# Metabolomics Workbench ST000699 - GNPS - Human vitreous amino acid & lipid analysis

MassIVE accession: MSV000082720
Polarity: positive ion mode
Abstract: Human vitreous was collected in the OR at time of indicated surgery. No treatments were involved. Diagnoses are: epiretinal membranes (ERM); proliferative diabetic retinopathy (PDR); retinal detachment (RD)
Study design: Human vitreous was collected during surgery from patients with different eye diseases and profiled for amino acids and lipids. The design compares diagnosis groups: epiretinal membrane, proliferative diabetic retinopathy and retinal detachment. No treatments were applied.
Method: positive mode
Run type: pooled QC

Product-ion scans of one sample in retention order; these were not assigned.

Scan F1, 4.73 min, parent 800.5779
(184.0731,225); (782.5696,1000); (800.5779,639)

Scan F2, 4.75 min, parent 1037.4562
(399.2423,73); (400.2567,43); (417.1586,205); (509.1751,80); (565.2569,160); (621.3092,1000); (622.3228,35); (643.2886,78); (931.2233,43); (977.2084,33); (993.2559,56); (1037.4623,626)

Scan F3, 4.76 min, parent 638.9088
(215.1423,46); (223.0514,156); (271.2049,118); (279.1139,163); (335.1765,184); (397.0596,59); (433.1521,36); (453.1218,269); (509.1833,782); (510.1859,39); (565.2458,550); (566.2507,33); (621.3078,1000); (622.3179,191)

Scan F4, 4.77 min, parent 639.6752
(223.0513,84); (271.2050,71); (272.2087,89); (279.1142,101); (280.1173,88); (335.1769,119); (336.1804,146); (453.1216,119); (454.1256,159); (509.1834,262); (510.1868,408); (565.2469,141); (566.2489,521); (621.3101,80); (622.3106,1000); (623.3616,59); (623.9457,81); (624.1404,76)

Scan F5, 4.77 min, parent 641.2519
(455.1274,35); (456.1302,32); (510.1881,43); (511.1916,125); (512.1937,155); (567.2500,69); (568.2540,162); (623.3141,122); (624.3183,1000)

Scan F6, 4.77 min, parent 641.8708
(455.1288,36); (456.1286,35); (511.1908,95); (512.1941,147); (567.2532,47); (568.2536,139); (623.3079,35); (624.3178,1000)

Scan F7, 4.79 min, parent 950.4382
(330.3299,21); (509.1909,29); (565.2351,22); (621.3099,538); (638.3372,205); (640.2892,33); (643.2852,28); (774.3632,31); (950.4344,1000)

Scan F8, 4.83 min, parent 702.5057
(184.0730,273); (223.0629,144); (266.9989,92); (281.0513,165); (297.0822,102); (299.0594,32); (315.0944,33); (341.0191,256); (355.0698,629); (359.0300,39); (371.1009,608); (429.0884,438); (445.1197,415); (519.1381,37); (643.2921,383); (644.2952,324); (667.1766,132); (702.5060,1000)

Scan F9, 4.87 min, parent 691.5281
(69.0471,14); (70.0481,10); (184.0732,326); (185.0746,10); (301.0740,10); (301.1356,11); (335.1242,20); (413.2674,31); (593.5160,18); (629.4493,13); (631.3275,25); (631.4055,10); (647.3466,11); (691.5368,1000)

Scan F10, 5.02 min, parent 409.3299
(71.0867,43); (113.1330,43); (149.0230,1000); (150.0259,463); (167.0329,127); (168.0379,87); (262.1526,38); (279.1581,47); (280.1606,62); (358.2617,30); (392.2882,580); (409.3282,80)

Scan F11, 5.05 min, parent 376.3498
(97.1036,79); (98.9782,106); (201.1505,227); (215.1257,39); (256.9628,1000); (274.9748,133); (316.0035,237); (341.2285,148); (341.2611,197); (341.2898,592); (359.3125,304); (359.3286,253)

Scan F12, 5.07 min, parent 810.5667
(184.0710,305); (514.4715,39); (691.4000,91); (697.5164,57); (750.4691,139); (750.4940,35); (752.5194,1000); (790.0219,49); (792.5831,482); (792.6086,156); (810.5705,393)

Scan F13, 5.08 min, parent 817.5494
(163.1099,38); (179.1060,145); (219.1733,290); (364.1880,50); (470.2249,117); (503.2916,62); (526.2928,92); (576.2717,29); (582.3497,73); (632.3337,122); (688.3981,374); (697.5140,28); (713.4871,29); (744.4592,159); (757.5353,64); (782.5093,21); (800.5206,197); (817.5460,1000)

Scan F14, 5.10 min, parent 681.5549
(474.4751,14); (492.4802,24); (498.4865,151); (621.3090,32); (622.4775,303); (681.5521,1000)

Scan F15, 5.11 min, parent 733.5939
(184.0717,229); (282.2771,42); (675.5392,1000); (733.5902,197)

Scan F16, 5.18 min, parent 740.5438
(88.1136,94); (184.0748,253); (350.3399,489); (359.2577,190); (364.2624,120); (444.2359,96); (445.2149,107); (462.2357,80); (503.2888,179); (504.2948,259); (557.4639,172); (581.4937,94); (680.4389,168); (680.5494,80); (681.4517,1000); (722.5125,693); (723.4074,82); (723.5389,114)

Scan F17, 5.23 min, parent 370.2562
(86.0987,21); (93.0710,9); (118.9197,42); (136.9298,22); (162.9462,226); (166.0688,13); (180.9563,42); (184.0748,30); (222.0197,42); (239.1443,14); (240.0282,34); (252.1531,11); (262.2538,172); (264.2670,10); (353.3354,9); (355.2532,33); (361.2531,237); (370.2565,1000)

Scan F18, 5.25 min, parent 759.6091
(184.0730,264); (701.5596,1000); (759.6120,142)

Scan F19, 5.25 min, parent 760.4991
(184.0726,255); (185.0762,37); (701.5575,105); (702.5621,1000); (760.5079,63)

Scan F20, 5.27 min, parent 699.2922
(184.0753,57); (473.7384,85); (516.4635,236); (516.4824,147); (522.1353,356); (595.1804,285); (639.1649,1000); (639.4534,246); (640.4696,320); (657.1691,582); (657.1856,249); (699.3010,206)

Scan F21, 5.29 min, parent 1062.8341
(184.0793,92); (413.2692,44); (540.5112,51); (616.1854,90); (664.4656,87); (664.4854,56); (672.5151,169); (699.5529,57); (700.5388,57); (701.5609,626); (723.5453,1000); (724.5366,149); (724.5722,39); (726.4958,78); (857.6027,42); (1021.3671,69); (1045.5861,70); (1062.8392,618)

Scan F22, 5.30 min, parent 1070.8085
(664.4726,19); (679.3691,256); (679.3972,32); (680.3712,500); (720.5524,99); (723.5126,20); (723.5587,59); (724.5380,182); (726.4863,30); (726.5224,40); (905.0023,22); (964.5229,34); (1067.3390,36); (1070.8042,1000)

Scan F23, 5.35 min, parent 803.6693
(184.0727,246); (413.2665,1000); (620.4774,37); (744.4626,51); (803.6644,882)

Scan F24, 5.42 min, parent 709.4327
(59.0644,28); (88.1138,33); (184.0716,52); (280.2627,16); (455.7859,27); (456.7842,15); (488.4765,30); (488.4907,14); (489.4805,17); (489.5036,28); (506.4987,24); (507.4925,59); (621.3267,24); (668.4493,18); (679.9975,55); (705.5155,19); (706.7362,11); (709.4351,1000)

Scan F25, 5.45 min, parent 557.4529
(59.0615,350); (59.0685,134); (167.1222,131); (555.4814,239); (557.4547,1000)

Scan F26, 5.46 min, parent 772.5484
(184.0730,121); (388.2570,10); (529.4868,14); (589.4589,14); (653.4723,66); (711.5705,9); (712.5421,272); (737.5031,22); (772.5418,1000)

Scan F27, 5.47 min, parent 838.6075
(184.0730,154); (780.5533,1000); (820.6175,30); (838.6102,282)

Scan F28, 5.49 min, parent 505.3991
(59.0629,1000); (425.1489,74); (470.3827,78); (505.4004,1000)

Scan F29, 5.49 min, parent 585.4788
(59.0627,1000); (567.0953,115)

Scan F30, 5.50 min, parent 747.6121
(184.0724,1000); (689.5560,925); (729.5895,81); (730.5610,56); (742.5496,44)

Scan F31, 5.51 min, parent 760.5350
(184.0733,67); (518.2528,11); (571.4730,18); (577.4727,117); (619.4940,19); (701.4524,90); (702.5635,108); (752.5129,7); (757.6147,14); (760.5461,1000)

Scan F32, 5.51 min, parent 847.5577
(219.1747,114); (552.3452,319); (574.2562,117); (574.2784,39); (606.2808,160); (630.3269,41); (662.3573,63); (686.3848,64); (728.4966,44); (730.5360,153); (770.5121,508); (787.5219,512); (787.5671,46); (788.4858,23); (788.5235,91); (830.5306,654); (847.5548,1000)

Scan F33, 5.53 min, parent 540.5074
(59.0625,183); (133.0870,35); (150.1153,56); (327.2051,246); (523.4069,69); (523.4909,173); (540.5079,1000)

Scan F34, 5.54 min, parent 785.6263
(184.0719,387); (310.3138,76); (413.2672,274); (593.4254,79); (593.5096,105); (601.4667,79); (626.5358,410); (725.5645,290); (725.6035,87); (726.5142,116); (727.5500,268); (727.5829,1000); (727.8063,87); (752.5163,207); (767.5296,313); (767.5593,429); (767.6116,119); (776.5010,90)

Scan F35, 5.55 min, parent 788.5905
(184.0726,116); (730.5378,1000); (788.5858,220)

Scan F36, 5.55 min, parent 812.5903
(184.0727,226); (502.3398,42); (752.5260,71); (754.5363,1000); (794.6038,340); (812.5880,682)

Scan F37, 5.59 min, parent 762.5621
(184.0730,126); (337.2706,9); (573.4807,10); (579.5098,8); (621.4877,114); (703.4977,10); (704.5738,11); (745.4593,5); (760.0799,6); (762.5578,1000)

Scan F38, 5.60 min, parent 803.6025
(184.0726,196); (413.2651,1000); (598.4794,62); (619.4650,144); (620.4722,937); (743.4615,117); (744.4658,889); (800.9489,54)

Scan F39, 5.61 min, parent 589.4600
(59.0625,118); (59.0671,64); (165.0876,9); (199.1239,19); (531.4022,31); (589.4531,1000)

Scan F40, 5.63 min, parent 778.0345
(146.9807,72); (184.0730,1000); (185.0786,94); (281.0472,58); (356.0670,65); (391.2928,63); (476.3221,96); (573.4863,98); (595.4688,631); (719.4601,802); (719.5280,119); (719.5607,198); (752.5131,67); (756.5536,978); (757.5507,979); (758.5516,135); (776.5253,68); (778.0233,183)

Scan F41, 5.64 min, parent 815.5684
(184.0712,135); (756.5520,84); (757.5556,1000)

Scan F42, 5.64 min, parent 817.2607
(184.0724,432); (573.4703,84); (595.4824,82); (596.4729,124); (720.4559,128); (756.5460,135); (757.5240,112); (757.5584,258); (758.5559,1000); (759.5396,128); (778.5269,613); (779.5168,193); (779.5526,300); (794.4833,107); (802.5174,179); (802.5415,102); (803.5414,164); (817.2656,322)

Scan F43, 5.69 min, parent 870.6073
(184.0731,129); (502.3321,12); (503.3409,19); (590.2305,12); (615.2988,14); (616.2617,8); (730.4224,7); (749.5240,9); (769.5533,18); (782.5613,32); (783.5609,61); (802.5414,13); (810.4758,27); (811.4250,6); (811.4578,14); (852.5953,13); (867.7746,23); (870.6002,1000)

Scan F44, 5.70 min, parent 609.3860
(59.0630,201); (609.3784,1000)

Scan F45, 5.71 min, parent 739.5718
(184.0721,47); (185.0750,11); (534.5305,16); (556.5049,207); (598.4872,106); (680.4939,26); (680.5115,13); (703.5767,9); (705.5895,9); (739.5648,1000)

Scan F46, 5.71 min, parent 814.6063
(184.0727,153); (631.4685,48); (755.4575,55); (756.5528,1000); (814.6006,167)

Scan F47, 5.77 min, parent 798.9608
(124.9952,62); (149.0233,72); (184.0733,1000); (391.2859,498); (668.4910,77); (725.5625,219); (726.5447,80); (740.5449,111); (756.5587,469); (768.5475,82); (769.5496,154); (780.5412,528); (780.5724,465); (780.6063,103); (781.5554,766); (781.6595,83); (782.5366,83); (782.5806,311)

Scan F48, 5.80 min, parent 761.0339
(124.9984,12); (184.0730,140); (185.0782,16); (186.0773,25); (444.2205,22); (462.7972,16); (478.3285,62); (502.5009,36); (520.5048,20); (524.3107,87); (597.4908,37); (609.9325,15); (632.9208,42); (682.4571,31); (703.5770,119); (731.5018,21); (758.6084,23); (761.0394,1000)

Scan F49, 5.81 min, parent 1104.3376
(184.0726,118); (666.4921,76); (703.5735,1000); (704.5780,254); (725.5571,503); (726.5565,64); (780.5557,65); (802.5221,50); (802.5557,41); (1104.3324,416)

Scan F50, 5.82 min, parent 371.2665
(86.0986,48); (104.1074,33); (118.9196,21); (154.9400,24); (162.9464,297); (180.9574,98); (184.0732,17); (222.0214,114); (236.2303,20); (240.0298,95); (253.1521,41); (264.2703,154); (353.2486,24); (362.2607,497); (371.2649,1000)

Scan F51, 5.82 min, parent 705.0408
(125.0000,39); (184.0733,1000); (185.0765,190); (686.5656,35)

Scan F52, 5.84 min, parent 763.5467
(184.0742,287); (478.3332,33); (502.3267,58); (503.3355,45); (542.4854,26); (622.4893,189); (666.4743,21); (683.4512,20); (703.5721,422); (704.5803,46); (705.5756,181); (705.6360,24); (725.5501,31); (728.1548,51); (733.5308,39); (744.5233,29); (744.5541,81); (763.5419,1000)

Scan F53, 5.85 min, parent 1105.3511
(184.0731,261); (542.4755,32); (599.4872,32); (666.4799,109); (666.5156,36); (703.5769,983); (725.5555,1000); (726.5608,46); (745.4780,35); (782.5692,359); (804.5425,142); (804.5657,42); (1105.3428,592)

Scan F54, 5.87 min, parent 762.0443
(184.0738,318); (502.3229,90); (502.3399,40); (502.4903,32); (520.5162,52); (595.4451,28); (599.5010,126); (621.9366,82); (703.5753,847); (707.5412,48); (756.5432,41); (762.0469,1000)

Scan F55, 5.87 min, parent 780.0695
(125.0018,46); (184.0724,1000); (185.0729,93); (186.0768,45); (574.4880,90); (596.4710,423); (720.4604,301); (756.5548,65); (757.5381,203); (757.5715,191); (758.5543,97); (759.5554,71); (777.5781,79); (778.5446,118)

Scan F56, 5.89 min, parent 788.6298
(184.0730,193); (502.3324,11); (599.5042,34); (605.5130,21); (647.5016,321); (728.5184,41); (729.5047,23); (730.5950,15); (776.5776,35); (777.5827,25); (782.5697,35); (783.5715,35); (788.6186,1000)

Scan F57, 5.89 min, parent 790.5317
(184.0728,1000); (502.3244,54); (607.4642,289); (648.5057,49); (649.5071,406); (703.5695,123); (730.5467,49); (731.4615,302); (731.5059,59); (732.5490,123); (756.5526,603); (757.5576,251); (776.5688,57); (780.5521,342); (781.5473,100); (782.5656,600); (783.5633,90); (783.5962,50)

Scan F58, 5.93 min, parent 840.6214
(184.0726,111); (782.5691,1000); (840.6169,222)

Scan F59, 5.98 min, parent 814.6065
(184.0723,899); (476.3031,69); (550.3335,31); (571.4670,37); (673.5143,195); (695.4573,97); (754.5368,908); (756.5518,1000); (770.5504,30); (779.5964,32); (796.6051,103); (796.6355,54); (806.5519,70)

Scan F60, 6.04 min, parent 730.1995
(124.9990,34); (184.0730,1000); (711.5846,30)
